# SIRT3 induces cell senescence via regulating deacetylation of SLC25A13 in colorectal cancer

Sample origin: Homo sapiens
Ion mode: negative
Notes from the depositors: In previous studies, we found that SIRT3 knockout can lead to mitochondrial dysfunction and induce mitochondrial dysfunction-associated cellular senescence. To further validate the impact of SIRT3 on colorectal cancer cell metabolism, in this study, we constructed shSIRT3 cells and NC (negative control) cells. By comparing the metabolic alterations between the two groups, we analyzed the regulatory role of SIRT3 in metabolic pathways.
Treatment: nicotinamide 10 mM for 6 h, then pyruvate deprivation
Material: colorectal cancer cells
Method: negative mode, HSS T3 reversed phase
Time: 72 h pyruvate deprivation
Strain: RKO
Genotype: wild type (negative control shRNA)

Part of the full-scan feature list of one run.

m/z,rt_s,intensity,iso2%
173.9244,739,4.9e5,-
171.9451,739,1.6e5,-
112.9837,740,2.0e6,-
345.2418,740,2.7e5,-
610.3333,741,2.0e6,-
271.2266,741,1.1e6,-
498.3531,741,6.6e5,-
552.3283,741,4.4e5,-
125.9269,741,1.6e5,-
243.1951,742,9.5e5,-
115.9145,742,3.6e5,-
85.0276,742,1.6e5,-
568.3230,743,1.9e6,-
297.2420,743,1.9e6,-
136.8897,743,9.5e5,-
320.2690,743,2.1e5,-
712.4897,743,2.0e5,-
718.5268,743,2.0e5,-
552.3072,743,1.8e5,-
409.2024,744,1.2e6,-
328.2478,744,6.5e5,-
340.2476,744,6.0e5,-
594.3932,744,5.7e5,-
321.2419,744,5.4e5,-
394.3309,744,4.6e5,-
371.1514,744,3.7e5,-
412.2873,744,3.1e5,-
135.8929,744,3.1e5,-
353.1621,744,2.0e5,-
255.2313,745,8.4e5,-
552.2010,745,7.9e5,-
118.9249,745,7.3e5,-
528.3069,745,4.3e5,-
384.1593,745,3.5e5,-
116.9230,745,2.6e5,-
374.1303,745,2.2e5,-
115.9127,745,2.1e5,-
301.2371,745,1.6e5,-
398.2895,746,4.5e5,-
578.2164,746,3.0e5,-
199.1323,746,2.6e5,-
550.3126,746,2.0e5,-
183.9326,747,1.1e6,-
457.2032,747,6.8e5,-
213.0137,747,3.1e5,-
147.0280,747,3.0e5,-
284.2218,748,1.9e6,-
94.0027,748,2.5e5,-
146.0341,748,1.7e5,-
152.0334,748,1.5e5,-
145.0499,749,1.8e6,-
191.0557,749,6.8e5,-
269.2110,750,1.6e6,-
271.2266,750,7.2e5,-
248.9719,750,7.0e5,-
122.0339,750,5.8e5,-
115.8792,750,2.9e5,-
115.9601,750,2.5e5,-
155.0444,750,1.6e5,-
101.9318,751,2.0e6,-
165.0175,751,1.7e6,-
146.9199,751,1.6e6,-
133.9217,751,1.2e6,-
115.9147,751,8.8e5,-
98.9372,751,8.6e5,-
448.2814,751,6.9e5,-
130.9271,751,5.4e5,-
384.2558,751,4.6e5,-
325.2733,751,4.4e5,-
279.1588,751,3.4e5,-
508.3029,751,3.2e5,-
218.1020,751,3.0e5,-
686.4739,751,3.0e5,-
402.1432,751,2.5e5,-
281.0653,751,2.4e5,-
137.0449,751,2.0e5,-
227.1274,751,2.0e5,-
138.0290,751,1.9e5,-
507.2875,751,1.8e5,-
98.9471,751,1.7e5,-
134.0453,752,1.8e6,-
121.0276,752,1.3e6,-
722.5106,752,7.5e5,-
171.1008,752,6.5e5,-
740.5202,752,6.4e5,-
368.2427,752,5.7e5,-
410.1747,752,5.7e5,-
102.9300,752,4.2e5,-
97.9294,752,4.2e5,-
301.1196,752,3.6e5,-
384.2740,752,3.5e5,-
277.1215,752,2.4e5,-
250.1436,752,2.4e5,-
720.4937,752,2.4e5,-
215.1273,752,2.1e5,-
287.2215,752,2.1e5,-
158.9737,752,1.8e5,-
429.0786,752,1.8e5,-
541.3319,752,1.6e5,-
494.2868,752,1.5e5,-
